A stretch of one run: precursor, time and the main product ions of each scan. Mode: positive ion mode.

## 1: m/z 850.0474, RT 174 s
high, 20-100%:
808.0015 850.0469
mid, 5-20%:
167.1007 248.9198 250.9298 299.9258 319.9313 359.9418 428.2990 431.9476 451.9546 543.9736 563.9785 611.1551 655.9855 675.9818 808.1044 809.0103

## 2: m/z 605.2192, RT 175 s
high, 20-100%:
99.0800 133.0865 141.0903 158.1062 167.0344 177.0483 188.0402 213.0857 249.1138 253.1303 305.0500 339.2972 425.2602 428.1307 437.1686 591.3770 603.2291 605.2133

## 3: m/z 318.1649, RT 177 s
high, 20-100%:
89.0569 95.0488 133.0862 149.0625 177.1118 178.1132 187.0567 190.9954 201.0949 201.1372 241.1510 279.0175 281.1429 289.1159 300.1584 301.1650 301.1946 318.1639

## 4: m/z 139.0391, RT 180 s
high, 20-100%:
121.0254 139.0414
mid, 5-20%:
122.0307

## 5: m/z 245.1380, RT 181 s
high, 20-100%:
97.0968 111.1172 159.0004 171.1038 181.1258 188.0943 189.1160 189.1393 190.1164 198.1803 209.1146 211.1337 211.1701 226.1856 227.1179 228.1322

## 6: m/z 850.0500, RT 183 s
high, 20-100%:
807.9958 808.9908 850.0452
mid, 5-20%:
128.1130 155.9821 175.0780 175.9860 299.9285 320.9195 345.1794 350.9831 442.0035 471.9589 543.9606 545.2034 563.9634 604.2120 675.9674

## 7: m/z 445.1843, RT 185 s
high, 20-100%:
445.1826
mid, 5-20%:
161.0611 177.1123 207.0519 213.1598 231.1796 235.0874 258.1057 261.0964 293.1404 312.2315 325.2279 331.2202 359.1888 421.1982 442.2623 443.1835 443.2289

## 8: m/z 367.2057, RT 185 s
high, 20-100%:
191.0735 225.0427 225.0845 232.1292 249.1384 265.0901 270.1472 283.1472 309.1570 365.1332 365.1880
mid, 5-20%:
137.0580 176.0559 183.1081 277.1811 311.1296 329.1824 350.2031

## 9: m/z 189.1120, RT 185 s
high, 20-100%:
189.1153
mid, 5-20%:
91.0614 97.1104 107.0845 125.0959 143.1031 171.0911 172.1023
low, 0-5%:
126.0998 142.1171

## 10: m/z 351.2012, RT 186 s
high, 20-100%:
187.0880 189.1249 208.1347 217.0307 232.1676 237.1400 251.1328 275.0886 276.0888 284.1025 293.1809 297.1828 309.1962 315.1395 327.0741 332.1790 349.1743 349.2029

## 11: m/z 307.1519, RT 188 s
high, 20-100%:
307.1507
mid, 5-20%:
99.0429 151.0707 183.0961 273.1863 289.1440
low, 0-5%:
235.2407 291.1322 301.1342 305.1444

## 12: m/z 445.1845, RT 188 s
high, 20-100%:
445.1884
mid, 5-20%:
159.0603 164.0293 171.1208 193.0835 199.1428 207.0675 225.0462 225.0636 271.1045 275.1316 281.1539 307.1080 334.0754 345.1514 407.3128 409.2388 443.1544

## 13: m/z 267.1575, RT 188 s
high, 20-100%:
95.0853 109.0994 115.9816 139.1092 145.0992 154.1205 162.0713 167.1497 170.0678 191.0972 207.1298 209.1311 231.1299 231.1484 246.0488 249.1133 249.1522 265.1388

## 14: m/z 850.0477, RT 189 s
high, 20-100%:
807.9977 850.0449
mid, 5-20%:
167.0625 229.9180 248.9223 297.9285 451.9459 463.2455 514.1970 524.1390 675.9712 808.9768 810.0138
low, 0-5%:
254.9617 352.1134 411.9409 521.8795 556.1597

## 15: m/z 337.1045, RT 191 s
high, 20-100%:
337.1040
mid, 5-20%:
246.1970 335.1814
low, 0-5%:
166.0707 180.0974 213.1178 233.1299 291.1818 295.3456 297.1026 314.1355 316.1674 317.1360 319.1792 335.2664

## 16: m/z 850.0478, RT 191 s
high, 20-100%:
808.0044 809.0183 850.0413
mid, 5-20%:
116.0667 167.1016 228.9129 234.1207 257.9857 305.1899 387.7269 402.0887 463.1728 563.9709 564.9608 668.2116 676.0131 677.9664 847.3956

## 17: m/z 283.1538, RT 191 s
high, 20-100%:
107.0851 121.0598 123.0793 151.1474 158.1241 183.1022 191.1807 194.1163 219.2149 220.1519 225.2226 231.0291 243.2196 245.0177 256.1292 265.1157 265.1440 266.1541

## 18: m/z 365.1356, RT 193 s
high, 20-100%:
86.0970 363.1781 365.1345
mid, 5-20%:
133.0904 181.0423 221.0833 223.1426 249.1326 274.1940 303.1850 309.1690 309.1992 327.2382 341.2076 345.2159 347.1671 349.2166 363.1431

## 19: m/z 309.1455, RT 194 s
high, 20-100%:
291.1322 309.1489
mid, 5-20%:
121.0390 194.1305 199.1476 223.1430 245.0409 274.2222 292.1408 307.1536
low, 0-5%:
129.0615 149.1355 151.0698 155.1083 160.0797 167.0686 245.1580 274.1280

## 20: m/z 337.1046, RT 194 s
high, 20-100%:
337.1045
mid, 5-20%:
335.1861
low, 0-5%:
167.0991 172.0928 176.1160 181.0854 203.0890 271.1179 279.1532 293.1642 295.1843 296.1916 299.0154 311.2229 312.2050 321.2167 321.3260 334.9466

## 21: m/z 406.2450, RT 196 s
high, 20-100%:
87.0357 89.0611 109.1066 125.0924 133.0851 151.0393 155.0988 177.1215 185.0865 223.1081 228.1293 233.0767 248.1308 297.1447 315.1832 368.1202 381.0414 404.1841

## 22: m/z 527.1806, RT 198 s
high, 20-100%:
181.0516 181.0693 182.0703 185.0852 185.1091 325.0759 325.1097
mid, 5-20%:
153.0446 185.0591 194.0828 199.0500 233.0874 268.0844 284.0520 325.1416 343.0817 343.1144 462.3276

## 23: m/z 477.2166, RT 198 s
high, 20-100%:
279.1380 297.1469 298.1465
mid, 5-20%:
151.0354 211.0699 220.0865 223.0710 224.0765 237.0818 237.1020 238.1006 251.1055 261.1232 265.1458 267.1577 280.1375 315.1592 316.1652

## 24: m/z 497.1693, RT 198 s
high, 20-100%:
151.0399 169.0502 185.0822 313.0945
mid, 5-20%:
152.0433 170.0601 211.1531 228.1018 275.1011 289.1462 295.0892 298.1528 343.0779
low, 0-5%:
195.0687 237.1322 250.0957 253.0694 279.1418

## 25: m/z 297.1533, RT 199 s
high, 20-100%:
107.0530 129.0713 133.0695 177.0943 211.0729 237.1008 279.1462 280.1552
mid, 5-20%:
134.0716 145.0692 199.0791 221.9381 225.0946 227.0974 238.0978 253.1302 277.1184 277.2420

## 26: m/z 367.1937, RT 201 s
high, 20-100%:
161.0674 251.0892 251.1160 293.1419 309.1826 365.0895 365.1718 365.1805 365.2398
mid, 5-20%:
165.1034 175.0912 183.1291 233.0637 234.1685 251.0477 252.1275 265.1403 309.1043

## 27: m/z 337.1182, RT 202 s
high, 20-100%:
107.0672 169.0737 173.1158 183.0263 208.0518 228.1117 239.0659 252.1521 279.0901 288.0381 313.1511 321.1001 335.1473 335.2057
mid, 5-20%:
97.0568 161.1253 184.1060 303.1492

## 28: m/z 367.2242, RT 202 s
high, 20-100%:
251.1137 252.1116 293.1161 309.1487 365.1194 365.1632
mid, 5-20%:
121.0353 123.0775 165.1033 183.0897 207.0953 249.1485 265.1273 291.1488 349.1609 350.2355 351.1648 365.2485

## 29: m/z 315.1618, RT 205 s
high, 20-100%:
149.0560 149.0803 211.0726 211.1088 279.1328 279.1798 280.1433 280.1851 297.1377
mid, 5-20%:
162.1075 195.0922 225.0920 226.1258 237.0932 237.1237 241.0733 295.0804 297.1899

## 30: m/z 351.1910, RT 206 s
high, 20-100%:
351.1923
mid, 5-20%:
235.0829 235.1209 250.1300 252.1569 271.1594 293.1113 293.1715 333.2144 349.1906
low, 0-5%:
166.0761 230.1758 251.1507 321.2714 334.1154 347.2495 349.1438 349.2463

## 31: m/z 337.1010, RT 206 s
high, 20-100%:
114.0730 123.0780 132.0892 133.0396 135.1295 159.0801 167.0600 172.1012 181.0666 189.1379 211.1412 222.1098 241.1589 259.1226 275.1945 313.1854 335.1720 335.1918

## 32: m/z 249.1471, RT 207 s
high, 20-100%:
123.1232 147.1339 207.0907 209.1361 246.1128 247.1527

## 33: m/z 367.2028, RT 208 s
high, 20-100%:
149.0643 267.1566 293.1696 307.1190 349.2181 365.1081 365.1459 365.2018
mid, 5-20%:
99.0464 99.0813 219.2089 236.9733 239.1505 251.1366 264.9571 307.0187 307.1498 339.2296

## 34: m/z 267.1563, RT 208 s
high, 20-100%:
267.1560
mid, 5-20%:
99.0447 103.0805 111.0674 139.0971 161.1010 184.0729 191.1171 193.0711 203.0087 213.1308 231.1178 233.1629 249.0925 249.1918 250.8403 251.7676
low, 0-5%:
112.0803

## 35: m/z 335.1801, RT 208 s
high, 20-100%:
85.0631 109.0719 169.0817 178.9607 183.0820 189.1434 197.1216 205.0636 249.1799 251.0971 259.0842 267.0066 275.1479 296.1687 299.1968 317.1565 333.1597 333.2751

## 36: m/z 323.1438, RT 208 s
high, 20-100%:
99.0400 105.0783 119.0909 135.0941 139.0803 207.0965 211.1199 225.1369 260.1619 265.0710 269.1193 305.2710 321.1426 321.1834 323.1430
mid, 5-20%:
257.0879 261.1264 321.2232

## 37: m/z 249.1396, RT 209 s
high, 20-100%:
109.1006 119.0875 124.0813 131.0721 173.1296 178.0759 205.1260 207.9609 231.1929 233.1624 245.0979 246.9996

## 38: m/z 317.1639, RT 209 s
high, 20-100%:
107.0496 133.0561 149.0538 150.0472
mid, 5-20%:
97.0967 125.0776 129.1250 134.0564 161.0677 173.0925 187.0865 187.1070 188.0989 188.1154 281.1206 283.1457 301.0397 304.0320

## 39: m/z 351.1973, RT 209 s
high, 20-100%:
95.0507 144.0671 191.1285 209.1564 235.1575 239.1830 249.1371 251.1503 253.2011 273.1469 281.1949 287.1263 307.1846 310.1644 327.1668 333.2084 342.2206 349.2119

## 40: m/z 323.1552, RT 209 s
high, 20-100%:
143.1117 177.0864 199.0654 271.1143 307.1696 307.1910 317.1731 323.1546
mid, 5-20%:
110.0618 121.0951 153.1642 175.1062 223.0750 226.1561 263.1547 275.1814 306.1702 321.2063

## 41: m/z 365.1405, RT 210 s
high, 20-100%:
150.0875 151.0428 169.0377 175.0844 193.1622 199.1005 210.0713 218.9763 228.1850 239.1353 289.1283 319.1611 329.1823 345.1955 347.2123 363.1183 363.1532 363.2098

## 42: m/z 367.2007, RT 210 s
high, 20-100%:
101.0589 161.1285 163.0686 174.0872 183.1124 279.1448 311.1741 333.1884 344.1678 365.0881 365.1424 365.1866
mid, 5-20%:
131.0711 153.0883 213.1202 250.0917 285.1762 349.1841

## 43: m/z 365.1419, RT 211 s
high, 20-100%:
93.0697 133.0949 167.0685 191.1737 194.0797 203.0599 207.0858 235.1177 251.0767 283.1232 303.2044 309.1664 313.2167 327.2173 347.1895 362.1776 363.1552 363.1949

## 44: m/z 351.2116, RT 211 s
high, 20-100%:
351.2148
mid, 5-20%:
95.0802 109.0566 123.0412 123.0836 155.0537 205.1149 265.1343 268.1105 290.1616 323.2052 327.1937 335.1682 344.0990 345.2040 349.1343 349.1851 349.2472

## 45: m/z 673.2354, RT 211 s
high, 20-100%:
151.0416 152.0466 169.0545 178.0758 229.1212 309.1532 313.0755 313.0981 327.1697 331.1029 337.1694 345.1787 347.1191 383.0637 385.1390 387.2146 613.2778
mid, 5-20%:
255.0508

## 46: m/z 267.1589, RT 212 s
high, 20-100%:
93.0702 181.1576 190.0689 217.1979 225.1110 229.2036 231.1394 233.2210 249.1404 251.2347 265.2301

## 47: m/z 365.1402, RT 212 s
high, 20-100%:
106.0690 153.0889 167.0633 169.0959 186.0035 225.1128 225.1472 235.1218 237.1076 254.1503 276.1847 289.1400 306.2236 321.1100 323.1465 329.2056 363.1715 363.1905

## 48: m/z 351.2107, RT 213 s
high, 20-100%:
351.2153
mid, 5-20%:
132.0424 161.0983 165.1066 167.0102 197.1116 209.1174 215.1322 219.1414 233.0339 237.1221 257.1635 301.1032 333.2035 333.2766 349.1662 349.1984 349.2454

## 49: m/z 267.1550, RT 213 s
high, 20-100%:
105.0231 123.0770 169.9885 183.1249 187.1459 191.1631 219.1939 221.1623 248.2480 249.1318 250.1038
mid, 5-20%:
110.9275 236.1306

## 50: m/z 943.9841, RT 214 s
high, 20-100%:
123.0364 167.0700 193.1144 235.1332 297.0813 310.0826 310.1044 339.1610 423.2056 451.2010 496.2730 521.0724 528.1804 534.3049 552.1810 615.2544 659.3950 943.9762

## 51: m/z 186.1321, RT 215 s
high, 20-100%:
102.9708 107.0818 111.0497 127.0935 146.9626 149.1005 163.1160 167.1150 169.0949 180.1187 181.1266 186.1282
mid, 5-20%:
75.0253 85.0321 123.1148 164.0065 164.1284 181.9630

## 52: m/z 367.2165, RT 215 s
high, 20-100%:
99.0428 161.0934 208.0993 347.1050 365.1254 365.1874 367.2117
mid, 5-20%:
113.0615 125.0970 173.0456 183.1144 187.1006 225.1293 234.0777 286.1528 298.1873 321.0991 349.2191

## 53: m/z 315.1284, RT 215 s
high, 20-100%:
149.0449 149.0620 150.0428 151.0401 173.0735 191.0916 210.1857 211.0711 243.2093 249.0241 253.1995 255.1249 296.1419 297.1034 309.1403
mid, 5-20%:
193.0235 233.1543 313.1579

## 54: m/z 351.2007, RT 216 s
high, 20-100%:
333.1958 349.1902
mid, 5-20%:
99.0458 107.0656 186.1019 188.1099 191.1359 192.0915 195.1176 221.1550 226.0956 235.1700 293.1646 316.2032 327.1472 331.1717 333.0866 335.2401

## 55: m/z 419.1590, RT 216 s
high, 20-100%:
167.0652 173.0550 205.0808 217.0781 235.0866 265.0944 330.0960
mid, 5-20%:
174.0608 191.0617 218.0836 236.0877 263.0906 266.1039 279.0921 383.1343 385.1564 417.2038 417.3363

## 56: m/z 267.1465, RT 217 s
high, 20-100%:
99.0350 107.0712 118.0946 174.0723 181.1437 189.1313 191.1336 205.0803 206.0840 211.0658 223.0627 249.1358 265.2023
mid, 5-20%:
99.0648 213.8758

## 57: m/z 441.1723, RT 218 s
high, 20-100%:
115.0736 133.0793 184.0700 187.1401 191.1026 201.1233 225.0971 233.1845 255.1749 267.1906 294.2124 305.1353 311.1314 399.1455 409.2275 438.2681 439.2174 439.2551

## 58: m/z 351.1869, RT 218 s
high, 20-100%:
108.0590 129.0577 183.1019 189.1705 195.1007 196.0976 205.0789 251.1232 261.0149 293.1596 315.1782 316.1968 323.0653 327.1633 333.1772 333.2251 349.1804 349.2407

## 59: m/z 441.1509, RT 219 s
high, 20-100%:
235.0913 441.1471
mid, 5-20%:
123.0822 167.1052 178.0759 193.1254 221.1169 227.0832 282.1393 283.1455 324.1674 371.2238 421.1646 421.2089 438.2040 439.1491 439.2376 439.2838

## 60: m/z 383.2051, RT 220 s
high, 20-100%:
123.0411 207.0930 212.0611 225.1051 283.0955 381.1503 381.2213 381.2545 383.2043
mid, 5-20%:
94.0697 179.0567 189.0869 221.1676 224.1339 251.1269 253.1363 261.1164 327.1871

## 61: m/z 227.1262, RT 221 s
high, 20-100%:
95.0506 127.0683 135.1213 145.0957 149.0534 159.0173 162.0024 163.1060 185.1021 209.1505 211.1046 211.1347

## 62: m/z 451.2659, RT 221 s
high, 20-100%:
433.2599 449.2538 451.2627
mid, 5-20%:
123.0278 145.0488 167.1003 168.0823 196.1165 217.0864 231.0990 239.1143 241.1317 249.1086 290.1641 308.1511 313.0770 408.1409 435.2677

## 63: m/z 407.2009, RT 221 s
high, 20-100%:
91.0394 123.0569 148.0726 163.0917 169.0965 183.1247 249.0862 249.1070 251.1152 251.1334 279.1748 293.1118 309.1654 337.1606 347.9794 381.0849 405.1907 405.2458

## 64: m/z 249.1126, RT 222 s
high, 20-100%:
249.1139
mid, 5-20%:
101.0587 141.0120
low, 0-5%:
81.0706 112.0903 142.8674 154.0955 161.0928 161.1285 171.0958 189.0826 191.1100 231.1314 245.1011

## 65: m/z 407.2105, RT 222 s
high, 20-100%:
251.1278 407.2123
mid, 5-20%:
89.0663 151.1048 181.0534 189.1470 233.0380 233.1141 251.0863 252.1213 258.1188 266.1433 275.1712 311.1726 363.1982 405.1549 405.1906 405.2253

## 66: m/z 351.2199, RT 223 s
high, 20-100%:
109.0834 111.0494 123.0441 129.0457 161.1017 181.0833 193.0616 193.1229 197.1081 201.1092 239.0612 248.0286 257.1318 291.1896 303.1834 335.2246 349.1360 349.1829

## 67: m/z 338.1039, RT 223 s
high, 20-100%:
91.0558 129.0772 141.0298 163.0669 245.1656 257.1116 263.1292 267.1547 276.1541 279.2033 297.1501 299.1091 303.9662 315.1405 319.1898 322.2146
mid, 5-20%:
258.2390

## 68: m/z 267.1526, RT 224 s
high, 20-100%:
99.0745 105.0091 123.0557 141.0699 173.1278 179.0836 184.0240 205.0777 206.1435 216.1574 221.1963 223.0594 226.1568 245.0128 250.0798

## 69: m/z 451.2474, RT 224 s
high, 20-100%:
166.0987 210.0810 211.1753 225.1413 264.1985 275.1714 311.2642 318.1494 346.2259 347.1722 362.1986 389.2068 392.2574 435.2588 449.1479 449.2311 449.2680 449.3157

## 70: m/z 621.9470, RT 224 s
high, 20-100%:
137.0616 161.0979 201.0540 226.9845 227.8957 246.9812 252.9252 323.2361 329.9427 347.1876 351.2197 411.9557 415.9725 455.9870 467.2778 477.9610 540.0198 558.0002

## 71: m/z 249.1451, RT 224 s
high, 20-100%:
249.1477
mid, 5-20%:
133.0997 193.0879 224.1604 233.1225

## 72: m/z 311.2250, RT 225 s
high, 20-100%:
165.1208 193.1539 211.1691 293.2109 311.2214
mid, 5-20%:
85.0615 127.0862 155.1056 161.1007 196.1411 209.1747 210.9691 246.0920 247.2410 251.1435 293.2411 309.1767 309.2292

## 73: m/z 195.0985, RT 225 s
high, 20-100%:
110.9598 159.1205 177.0876 195.0954

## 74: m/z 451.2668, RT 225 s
high, 20-100%:
449.2511 451.2618
mid, 5-20%:
133.1040 173.1122 179.0379 181.0542 216.0767 218.1383 246.1345 252.0279 253.0488 293.2194 299.0926 363.1970 369.0991 413.2372 435.3184 449.2097

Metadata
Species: Homo sapiens
Instrument: maXis
Preparation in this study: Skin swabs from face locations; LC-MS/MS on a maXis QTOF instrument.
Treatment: Colgate facial cleanser
Material: facial skin swab
Time: day 1, 8 hours after first use
Data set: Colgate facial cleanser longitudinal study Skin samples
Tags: Facial cleanser, skin, temporal
